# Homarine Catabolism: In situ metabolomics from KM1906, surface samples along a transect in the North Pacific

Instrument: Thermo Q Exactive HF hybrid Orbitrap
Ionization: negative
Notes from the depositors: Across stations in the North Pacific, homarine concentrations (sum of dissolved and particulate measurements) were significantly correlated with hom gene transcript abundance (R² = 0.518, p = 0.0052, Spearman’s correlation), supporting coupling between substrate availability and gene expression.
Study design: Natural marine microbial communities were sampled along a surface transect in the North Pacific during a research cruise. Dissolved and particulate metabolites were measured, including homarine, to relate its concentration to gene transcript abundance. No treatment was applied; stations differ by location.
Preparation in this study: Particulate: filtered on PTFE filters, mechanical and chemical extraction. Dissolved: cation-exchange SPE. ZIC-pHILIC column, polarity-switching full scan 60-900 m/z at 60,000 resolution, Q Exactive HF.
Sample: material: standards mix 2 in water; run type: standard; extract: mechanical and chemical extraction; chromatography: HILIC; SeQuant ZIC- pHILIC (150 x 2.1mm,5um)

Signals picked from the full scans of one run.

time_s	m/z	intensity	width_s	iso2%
982	173.082	3.5e4	6	-
983	80.011	4.5e4	5	-
984	142.962	6.4e4	52	-
984	112.998	4.0e4	18	-
984	358.061	1.2e5	13	-
984	112.936	7.0e4	34	-
984	157.000	4.9e4	7	-
985	337.906	5.2e4	20	-
985	158.016	4.8e4	12	-
985	99.044	4.3e4	7	-
987	195.947	5.9e4	25	-
987	61.037	5.2e4	17	-
987	325.185	4.6e4	5	-
987	211.787	3.7e4	8	-
989	82.040	9.1e4	17	-
989	116.019	4.6e4	6	-
990	257.948	4.9e4	13	-
992	235.121	4.7e4	13	-
993	90.009	6.4e4	5	-
993	141.965	5.5e4	20	-
993	94.992	4.9e4	10	-
993	138.913	4.8e4	10	-
993	136.978	6.4e4	10	-
993	155.946	5.3e4	15	-
993	249.970	5.0e4	13	-
993	74.024	4.6e4	16	-
993	63.961	4.4e4	10	-
994	230.967	7.0e4	23	-
995	214.934	6.3e4	15	-
995	164.939	5.2e4	5	-
995	61.009	4.5e4	6	-
997	131.035	1.6e5	11	-
997	133.051	6.6e4	5	-
998	80.916	5.4e4	7	-
998	194.970	5.1e4	7	-
1002	227.011	1.1e5	14	-
1002	78.918	6.2e4	23	-
1002	159.011	4.9e4	6	-
1003	180.958	6.9e4	73	-
1003	206.163	5.0e4	12	-
1003	200.986	4.0e4	11	-
1003	99.019	4.3e4	8	-
1004	300.924	4.7e4	6	-
1004	71.013	3.8e4	10	-
1005	283.630	5.9e4	38	-
1006	80.916	5.6e4	6	-
1007	212.235	2.6e5	5	-
1007	211.912	2.4e5	17	-
1008	212.240	1.2e5	26	-
1008	311.169	7.4e4	12	-
1008	115.003	5.4e4	14	-
1009	273.884	4.7e4	8	-
1010	141.000	2.2e5	75	-
1010	141.966	7.0e4	19	-
1010	63.961	6.3e4	24	-
1010	142.962	5.2e4	15	-
1011	61.017	2.2e5	13	-
1011	174.954	8.0e4	51	-
1011	264.412	4.3e4	11	-
1012	123.882	4.1e4	6	-
1013	111.055	7.1e4	6	-
1013	237.124	6.4e4	17	-
1013	263.912	5.8e4	6	-
1013	155.946	3.6e4	8	-
1013	133.051	8.0e4	12	-
1014	227.010	1.0e5	30	-
1014	143.071	6.1e4	18	-
1014	135.035	5.8e4	51	-
1016	258.921	8.2e4	44	-
1017	146.024	5.8e4	32	-
1018	135.944	3.4e5	144	-
1018	174.974	8.7e4	61	-
1018	80.011	7.8e4	66	-
1018	311.169	5.2e4	6	-
1019	136.978	7.6e4	30	-
1020	272.925	8.8e4	56	-
1021	157.051	1.2e5	44	-
1021	214.934	6.4e4	43	-
1022	188.954	6.4e4	16	-
1022	151.039	6.2e4	10	-
1022	200.986	6.0e4	9	-
1022	138.914	4.6e4	15	-
1022	87.008	7.8e4	72	-
1023	94.992	6.4e4	28	-
1024	192.911	4.2e4	5	-
1025	134.984	4.6e4	9	-
1026	170.027	5.0e4	8	-
1027	158.126	4.4e4	10	-
1028	68.013	3.2e5	5	-
1028	145.051	3.1e5	7	-
1028	92.024	2.8e5	5	-
1028	163.062	2.3e5	7	-
1028	122.035	2.2e5	5	-
1028	65.013	2.0e5	6	-
1028	120.056	2.0e5	8	-
1028	136.051	1.8e5	7	-
1028	131.035	1.7e5	12	-
1028	82.040	1.5e5	6	-
1028	66.009	1.4e5	9	-
1028	110.035	1.3e5	7	-
